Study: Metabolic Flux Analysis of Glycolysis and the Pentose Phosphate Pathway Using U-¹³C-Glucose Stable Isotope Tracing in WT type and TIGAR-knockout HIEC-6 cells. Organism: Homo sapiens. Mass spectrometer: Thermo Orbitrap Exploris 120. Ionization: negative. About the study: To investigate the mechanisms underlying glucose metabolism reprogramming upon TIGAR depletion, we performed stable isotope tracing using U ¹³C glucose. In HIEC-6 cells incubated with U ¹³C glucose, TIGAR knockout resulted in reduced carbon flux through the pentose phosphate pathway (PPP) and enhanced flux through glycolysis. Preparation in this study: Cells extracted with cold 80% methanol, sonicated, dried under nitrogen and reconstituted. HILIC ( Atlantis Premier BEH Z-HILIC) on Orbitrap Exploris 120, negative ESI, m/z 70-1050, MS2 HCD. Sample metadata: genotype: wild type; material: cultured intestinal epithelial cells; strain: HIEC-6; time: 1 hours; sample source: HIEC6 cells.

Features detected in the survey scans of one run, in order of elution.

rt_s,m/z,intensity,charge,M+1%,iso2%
170,247.0136,1.6e5,-,-,-
170,207.9753,1.5e5,-,-,-
171,130.0874,4.8e5,-,-,-
171,158.9391,1.1e6,-,-,-
171,170.8335,7.6e5,-,-,-
171,179.0561,3.0e5,-,-,-
171,117.9287,4.5e5,-,-,-
171,170.8332,8.4e5,-,-,-
171,205.9631,5.0e5,-,-,-
172,90.0278,5.2e5,-,-,-
172,277.0736,3.1e5,1,14,-
172,130.0874,4.4e5,-,-,-
172,90.0278,3.2e5,-,-,-
172,171.9469,2.7e5,-,-,-
173,168.8363,5.8e5,-,-,-
173,174.8291,1.9e5,-,-,-
173,73.0295,2.3e5,-,-,-
173,103.0401,1.6e5,-,-,-
174,141.0169,1.4e6,-,-,-
174,236.9713,1.1e6,-,-,-
174,215.0328,9.4e5,1,7,35
174,367.1053,4.0e5,1,13,-
174,278.9814,3.6e5,-,-,-
174,71.0139,2.6e5,-,-,-
174,158.9393,1.4e6,-,-,-
174,179.0561,6.5e5,-,-,-
175,85.0043,2.7e5,-,-,-
175,170.8334,7.3e5,-,-,-
177,160.9358,6.6e5,-,-,-
178,116.9725,4.6e5,-,-,-
178,481.9836,1.6e5,-,-,-
178,118.9695,1.7e5,-,-,-
178,160.9359,5.7e5,-,-,-
178,85.0043,3.5e5,-,-,-
178,163.8403,2.6e5,-,-,-
179,135.8948,1.6e5,-,-,-
180,159.9392,3.5e5,-,-,-
180,267.0657,3.0e5,-,-,-
180,198.0747,2.7e5,-,-,-
180,236.9713,1.2e6,-,-,-
180,165.8373,3.4e5,-,-,-
180,128.0353,1.6e5,-,-,-
180,160.9355,8.3e5,-,-,-
180,130.0874,3.9e5,-,-,-
180,163.8403,3.6e5,-,-,-
180,142.9249,2.2e5,-,-,-
181,117.9287,4.6e5,-,-,-
181,159.9392,4.5e5,-,-,-
181,201.0255,5.9e5,-,-,-
181,268.9871,3.6e5,-,-,-
181,114.9493,2.8e5,-,-,-
181,293.0316,7.6e5,1,11,-
181,117.9287,5.1e5,-,-,-
181,233.0104,2.4e5,-,-,-
181,100.9336,2.1e5,-,-,-
181,244.9426,8.6e5,-,-,-
181,246.9397,6.2e5,1,5,-
181,350.0893,4.3e5,1,13,-
182,170.8332,7.5e5,-,-,-
182,208.9659,3.5e5,1,9,28
182,165.8373,3.4e5,-,-,-
182,232.0125,3.2e5,-,-,-
182,139.9846,2.9e5,-,-,-
182,251.0707,2.1e5,-,-,-
182,255.1326,1.6e5,-,-,-
182,92.0345,8.5e5,-,-,-
182,160.9355,8.4e5,-,-,-
182,292.0337,2.5e5,-,-,-
182,326.0450,2.5e5,1,11,36
182,160.0615,1.7e5,-,-,-
182,198.0748,5.6e5,1,9,-
182,163.8403,3.6e5,-,-,-
182,251.0209,2.8e5,1,11,-
183,92.0345,6.2e5,-,-,-
183,160.9355,7.7e5,-,-,-
184,136.8920,5.8e5,-,-,-
184,117.0750,2.6e5,-,-,-
184,116.9725,3.3e5,-,-,-
184,170.9969,2.9e5,-,-,-
184,120.0316,1.7e5,-,-,-
185,92.0345,4.5e5,-,-,-
186,118.9183,1.8e6,-,-,-
186,135.8948,3.2e5,-,-,-
186,114.9341,2.5e5,-,-,-
186,141.9238,2.1e5,-,-,-
186,132.9002,1.6e5,-,-,-
186,92.0345,3.8e5,-,-,-
187,160.9358,5.2e5,-,-,-
187,165.8373,3.9e5,-,-,-
187,163.8403,4.0e5,-,-,-
187,168.9894,2.5e5,-,-,-
187,136.8917,9.0e5,-,-,-
188,187.8848,3.0e5,-,-,-
188,89.0244,1.2e6,-,-,-
188,117.9287,9.8e5,1,7,-
188,165.8374,5.2e5,-,-,-
188,163.8403,4.9e5,-,-,-
188,216.8538,4.0e5,-,-,-
188,114.0561,3.8e5,-,-,-
188,161.9136,3.4e5,-,-,-
